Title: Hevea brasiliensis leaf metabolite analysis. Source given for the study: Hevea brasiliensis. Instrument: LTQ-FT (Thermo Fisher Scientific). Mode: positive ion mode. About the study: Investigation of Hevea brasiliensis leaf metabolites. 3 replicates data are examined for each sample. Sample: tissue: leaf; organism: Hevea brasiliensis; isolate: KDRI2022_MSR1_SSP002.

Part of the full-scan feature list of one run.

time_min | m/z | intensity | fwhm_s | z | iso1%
48.32 | 376.038 | 5.3e4 | 43 | 1 | 24
48.35 | 235.181 | 4.3e4 | 10 | 1 | 18
48.64 | 376.038 | 4.7e4 | 40 | - | -
49.27 | 235.181 | 5.3e4 | 85 | 1 | 15
49.27 | 1123.647 | 3.6e4 | 327 | - | -
49.55 | 376.038 | 5.5e4 | 32 | 1 | 17
49.55 | 1124.650 | 2.7e4 | 312 | - | -
49.85 | 376.038 | 4.5e4 | 10 | - | -
49.85 | 235.181 | 4.2e4 | 10 | 1 | 16
49.89 | 308.002 | 2.7e4 | 16 | - | -
49.98 | 376.039 | 4.2e4 | 10 | - | -
50.07 | 308.001 | 1.1e5 | 13 | 1 | 7
50.29 | 304.641 | 3.7e4 | 28 | 2 | 23
50.53 | 304.641 | 4.9e4 | 25 | - | -
50.53 | 607.267 | 3.7e4 | 32 | 1 | 30
50.61 | 810.401 | 9.2e4 | 71 | 2 | 110
50.61 | 1101.698 | 8.3e4 | 67 | - | -
50.61 | 610.260 | 5.2e4 | 71 | - | -
50.65 | 610.285 | 2.1e5 | 77 | 1 | 22
50.65 | 609.272 | 1.0e5 | 77 | 1 | 53
50.78 | 810.417 | 2.7e5 | 74 | 2 | 91
50.78 | 810.373 | 7.1e4 | 68 | 2 | 93
50.78 | 1102.702 | 5.1e4 | 67 | 1 | 34
50.78 | 821.408 | 4.4e4 | 62 | 2 | 67
51.06 | 811.403 | 3.8e4 | 91 | - | -
51.14 | 609.257 | 1.1e5 | 71 | - | -
51.47 | 609.281 | 8.5e5 | 10 | - | -
51.47 | 810.920 | 2.3e5 | 10 | 1 | 13
51.47 | 304.642 | 5.5e4 | 10 | 2 | 19
51.74 | 607.266 | 3.0e4 | 21 | - | -
51.93 | 304.642 | 5.5e4 | 12 | 2 | 19
51.93 | 829.393 | 3.0e4 | 18 | 2 | 75
52.12 | 607.266 | 5.9e4 | 9 | 1 | 31
53.60 | 810.417 | 3.0e4 | 13 | 2 | 94
54.61 | 810.417 | 2.7e4 | 13 | 2 | 89
56.11 | 609.281 | 1.8e5 | 13 | 1 | 36
56.11 | 810.416 | 1.1e5 | 13 | 2 | 86
56.11 | 609.257 | 3.4e4 | 13 | 1 | 40
56.11 | 810.400 | 2.9e4 | 13 | 2 | 100
56.11 | 609.272 | 2.7e4 | 13 | 1 | 42
56.54 | 810.417 | 4.5e4 | 13 | 2 | 88
